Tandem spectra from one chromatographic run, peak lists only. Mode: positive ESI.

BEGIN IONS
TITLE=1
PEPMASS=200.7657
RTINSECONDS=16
140.0711 100
129.1106 76
END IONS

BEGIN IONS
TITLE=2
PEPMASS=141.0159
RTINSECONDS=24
141.0162 100
123.0559 31
122.0223 8
124.0573 4
113.0624 3
112.0430 3
123.0231 2
96.0381 2
END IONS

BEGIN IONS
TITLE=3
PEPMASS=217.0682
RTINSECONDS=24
217.0670 100
130.0858 9
200.0993 8
198.1170 7
116.0672 6
198.0767 6
173.1279 5
168.0663 5
204.0953 5
114.0917 5
132.0989 4
200.0681 4
115.0388 4
143.0581 4
148.0597 4
144.0658 4
198.0069 4
171.9919 4
101.0804 3
109.0770 3
159.0365 3
200.1254 3
END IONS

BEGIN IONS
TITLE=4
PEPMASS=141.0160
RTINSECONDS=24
141.0146 100
123.0549 19
112.0397 14
129.0249 7
94.0405 4
131.0193 3
106.0085 2
74.9743 2
126.0895 2
97.9708 2
122.0235 2
94.0271 2
95.0622 2
112.0877 2
END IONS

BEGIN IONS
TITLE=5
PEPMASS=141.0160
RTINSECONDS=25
141.0152 100
123.0558 12
112.0379 5
114.0983 4
113.0426 3
118.0187 3
125.0122 3
122.0231 3
95.0142 3
129.0284 3
112.0827 3
118.9502 3
122.0601 2
124.0388 2
95.0658 2
138.0484 2
94.0266 2
END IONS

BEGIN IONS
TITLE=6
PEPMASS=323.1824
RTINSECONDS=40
323.1849 100
264.1341 65
127.0848 65
146.0612 41
150.0565 36
321.0676 33
265.1275 23
161.0242 22
321.1711 22
307.2008 20
321.1318 17
303.1105 16
76.0394 16
176.0768 15
166.0858 14
287.1126 14
137.0765 13
220.0559 12
308.1119 12
214.1069 11
238.1576 11
248.0543 11
END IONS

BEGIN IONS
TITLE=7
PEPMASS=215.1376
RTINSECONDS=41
215.1369 100
116.0713 20
99.0523 16
196.0932 14
190.9990 13
198.0730 13
124.0757 11
198.1086 10
89.0452 9
141.0561 9
149.0027 9
97.9697 8
156.0384 8
184.1093 8
197.0943 8
192.0881 7
207.0171 7
189.0742 7
82.0657 7
121.0668 7
199.1169 7
209.1033 7
END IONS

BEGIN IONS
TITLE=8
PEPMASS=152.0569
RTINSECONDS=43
152.0546 100
113.0171 13
136.0164 11
135.0435 9
109.0503 9
133.0851 8
120.0476 7
137.0153 7
END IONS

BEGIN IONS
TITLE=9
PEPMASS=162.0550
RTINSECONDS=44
162.0550 100
134.0572 18
154.1112 17
86.0349 17
137.0644 16
85.0668 9
129.1425 9
145.0708 9
122.0579 8
138.0288 8
138.0550 8
151.0393 8
74.9521 7
144.0399 7
149.0126 7
101.0614 6
116.0732 6
143.9942 6
89.0203 5
146.1693 5
131.0323 4
END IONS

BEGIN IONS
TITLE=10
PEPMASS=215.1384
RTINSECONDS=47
116.0718 100
178.0846 20
169.0605 16
140.0861 15
127.0850 15
186.0679 15
183.0622 14
194.1154 14
197.0785 14
198.0670 14
116.9848 13
170.0885 13
152.0722 12
193.1234 11
106.9962 11
168.0696 11
169.0999 11
170.0257 11
199.1128 11
114.1030 10
136.0203 10
142.0769 10
END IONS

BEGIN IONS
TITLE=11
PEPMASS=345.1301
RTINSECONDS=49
345.1317 100
343.1556 17
343.1082 15
327.1189 15
116.0700 13
302.1335 13
299.1258 13
232.0909 12
138.0532 12
240.0850 11
284.1146 11
194.1044 10
259.1209 10
329.1694 10
162.0753 10
307.1110 10
201.1364 10
326.0897 10
163.0670 9
304.1807 9
199.0318 9
260.1209 9
END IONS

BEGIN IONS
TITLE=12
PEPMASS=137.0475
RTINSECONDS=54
137.0470 100
122.0370 11
97.0092 9
118.9421 7
119.0509 7
END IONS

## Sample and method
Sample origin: Mus musculus
MS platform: maXis
Study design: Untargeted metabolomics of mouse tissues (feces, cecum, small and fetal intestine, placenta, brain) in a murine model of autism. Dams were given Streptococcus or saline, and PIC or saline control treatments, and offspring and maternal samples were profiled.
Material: cecum
Treatment: Streptococcus with PIC
Project: CalTech murine model autism study
